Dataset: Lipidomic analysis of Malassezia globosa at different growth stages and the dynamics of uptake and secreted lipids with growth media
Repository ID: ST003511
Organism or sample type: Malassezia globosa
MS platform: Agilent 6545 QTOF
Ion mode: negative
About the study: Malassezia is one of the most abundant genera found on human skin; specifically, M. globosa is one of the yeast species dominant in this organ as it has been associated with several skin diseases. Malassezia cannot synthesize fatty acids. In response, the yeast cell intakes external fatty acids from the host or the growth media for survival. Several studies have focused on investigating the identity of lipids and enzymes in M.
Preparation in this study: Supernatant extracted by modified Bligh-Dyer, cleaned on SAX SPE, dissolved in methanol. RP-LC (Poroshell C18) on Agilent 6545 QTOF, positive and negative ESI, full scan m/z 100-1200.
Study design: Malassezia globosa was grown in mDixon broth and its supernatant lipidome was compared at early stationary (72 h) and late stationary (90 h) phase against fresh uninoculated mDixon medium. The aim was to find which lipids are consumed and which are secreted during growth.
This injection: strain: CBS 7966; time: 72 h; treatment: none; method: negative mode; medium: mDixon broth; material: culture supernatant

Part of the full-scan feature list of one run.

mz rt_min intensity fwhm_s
186.007 25.98 9.8e2 8
102.957 26.01 1.4e3 4
315.076 26.02 1.2e3 1
169.833 26.05 1.3e3 2
102.060 26.06 9.3e2 11
415.319 26.07 1.3e3 4
217.054 26.08 1.0e3 9
289.058 26.10 1.6e3 10
129.003 26.10 9.5e2 5
172.064 26.11 9.7e2 3
316.948 26.12 1.9e3 2
133.010 26.12 1.8e3 8
415.312 26.12 1.3e3 2
358.983 26.13 1.0e3 15
175.003 26.13 1.6e3 2
166.041 26.15 1.0e3 4
289.058 26.17 1.1e3 16
177.002 26.17 1.4e3 6
104.954 26.18 1.0e3 4
415.315 26.20 1.4e3 4
289.057 26.20 9.6e2 2
339.328 26.23 1.1e3 6
113.003 26.23 1.2e3 18
167.038 26.23 9.6e2 6
174.007 26.26 9.5e2 5
119.052 26.27 1.2e3 4
284.269 26.28 1.2e3 11
128.999 26.29 1.3e3 11
147.009 26.31 1.3e3 2
305.046 26.31 1.2e3 4
309.174 26.31 9.4e2 3
116.928 26.32 1.4e3 3
297.048 26.33 2.0e3 23
180.973 26.33 1.7e3 5
167.836 26.34 1.0e3 1
275.056 26.34 9.9e2 1
132.867 26.36 1.6e3 5
415.318 26.36 2.0e3 9
168.836 26.37 9.6e2 5
218.993 26.37 1.0e3 8
458.317 26.41 9.9e2 29
566.382 26.41 2.0e3 32
169.834 26.42 1.0e3 2
172.830 26.42 9.6e2 6
510.320 26.42 1.1e3 7
314.080 26.44 1.4e3 14
277.055 26.45 1.7e3 10
241.057 26.46 1.1e3 9
115.002 26.47 2.4e3 4
452.923 26.48 1.2e3 13
129.002 26.49 9.5e2 4
104.001 26.49 1.5e3 4
567.381 26.49 9.7e2 26
415.308 26.51 1.5e3 3
415.322 26.51 1.3e3 3
144.052 26.52 1.9e3 3
982.989 26.52 1.6e3 10
102.061 26.52 9.3e2 5
102.957 26.53 1.3e3 2
176.005 26.53 1.0e3 3
304.051 26.54 9.8e2 9
128.999 26.59 1.6e3 16
129.976 26.59 1.2e3 3
202.001 26.60 9.5e2 1
203.001 26.62 1.0e3 9
358.983 26.62 1.1e3 6
242.176 26.64 1.3e3 4
315.076 26.64 1.0e3 3
415.314 26.65 2.3e3 7
416.311 26.70 9.9e2 3
128.001 26.72 1.5e3 7
588.898 26.72 9.8e2 4
149.009 26.72 1.7e3 2
255.234 26.74 1.1e3 4
167.837 26.74 1.0e3 3
761.600 26.75 2.0e3 16
186.007 26.76 1.1e3 3
175.004 26.77 9.8e2 5
429.269 26.77 1.5e3 7
414.311 26.78 1.3e3 5
762.602 26.78 1.2e3 10
399.312 26.78 1.2e3 15
454.292 26.78 1.5e3 10
415.315 26.79 2.4e3 8
520.910 26.79 1.1e3 37
457.300 26.79 2.2e3 12
413.309 26.80 1.4e3 6
147.009 26.80 1.0e3 3
443.351 26.82 2.1e3 27
415.322 26.82 2.0e3 4
500.365 26.82 1.3e3 5
501.362 26.83 2.1e3 6
134.865 26.83 1.9e3 16
657.394 26.83 1.2e3 5
265.148 26.83 1.2e3 4
233.009 26.83 1.1e3 14
461.330 26.83 1.7e3 7
490.323 26.84 9.9e2 2
416.324 26.84 1.8e3 5
446.320 26.84 1.7e3 19
444.322 26.84 1.3e3 11
471.333 26.85 1.2e3 6
170.833 26.85 9.7e2 9
129.004 26.86 1.3e3 2
337.207 26.87 1.7e3 15
158.976 26.88 1.5e3 3
134.894 26.88 1.8e3 10
472.316 26.89 1.7e3 12
448.316 26.89 1.2e3 3
756.627 26.89 1.8e3 13
730.622 26.90 1.7e3 14
573.309 26.90 9.5e2 9
416.325 26.91 1.6e3 13
500.311 26.91 1.1e3 8
381.233 26.91 1.0e3 16
309.175 26.92 1.3e3 2
118.000 26.93 1.1e3 6
559.317 26.93 1.0e3 11
326.189 26.93 9.5e2 16
474.315 26.94 1.7e3 12
572.313 26.94 1.2e3 6
502.309 26.94 9.3e2 8
118.996 26.94 1.1e3 18
754.628 26.95 1.2e3 11
147.064 26.95 1.0e3 2
444.355 26.95 9.4e2 7
175.873 26.95 1.3e3 6
428.307 26.96 1.5e3 17
501.307 26.97 1.6e3 16
757.629 26.97 1.0e3 8
557.370 26.98 1.6e3 16
443.320 26.98 1.0e3 5
203.018 26.98 1.0e3 7
207.010 26.98 1.0e3 7
770.624 26.99 1.4e3 6
556.372 26.99 1.3e3 13
142.925 26.99 1.5e3 7
824.632 26.99 1.3e3 8
505.321 27.00 1.2e3 8
128.998 27.00 1.1e3 3
558.372 27.00 9.7e2 8
825.630 27.00 2.2e3 10
418.326 27.00 1.6e3 8
163.003 27.01 1.3e3 11
186.956 27.01 1.2e3 5
133.923 27.01 9.8e2 12
769.622 27.02 1.6e3 11
532.320 27.02 1.5e3 14
218.928 27.02 1.7e3 17
128.002 27.03 9.9e2 10
560.331 27.04 1.0e3 6
415.316 27.05 1.7e3 3
501.315 27.05 9.6e2 5
335.013 27.06 1.3e3 6
147.064 27.06 1.1e3 8
415.321 27.07 1.9e3 7
255.234 27.07 9.3e2 15
103.002 27.07 2.4e3 20
530.321 27.08 2.2e3 19
513.329 27.08 1.8e3 8
478.322 27.08 9.8e2 7
443.320 27.08 9.5e2 10
559.328 27.08 1.4e3 13
430.306 27.08 1.4e3 3
475.308 27.09 1.3e3 16
517.321 27.10 2.1e3 16
490.319 27.10 1.8e3 22
491.321 27.10 1.6e3 13
102.005 27.11 1.1e3 6
414.328 27.11 1.0e3 6
504.322 27.12 1.8e3 10
190.020 27.12 1.5e3 3
505.318 27.12 2.3e3 13
177.001 27.12 1.4e3 7
518.321 27.12 9.7e2 9
558.331 27.13 1.3e3 5
532.334 27.13 9.5e2 2
175.003 27.13 2.4e3 26
232.012 27.13 1.1e3 21
955.974 27.14 1.3e3 5
502.323 27.14 1.1e3 13
113.003 27.15 1.4e3 6
529.323 27.17 1.1e3 18
104.021 27.17 1.1e3 3
519.316 27.17 1.0e3 2
503.321 27.18 1.5e3 5
246.065 27.18 9.5e2 17
533.329 27.18 1.1e3 6
559.328 27.19 1.2e3 6
284.268 27.19 1.2e3 5
129.003 27.20 1.2e3 6
533.317 27.20 1.2e3 22
247.061 27.21 1.4e3 5
191.016 27.22 1.6e3 5
463.322 27.23 1.1e3 6
502.323 27.23 9.3e2 5
249.020 27.24 1.7e3 4
219.030 27.25 1.1e3 8
105.017 27.27 2.0e3 8
156.014 27.27 1.2e3 7
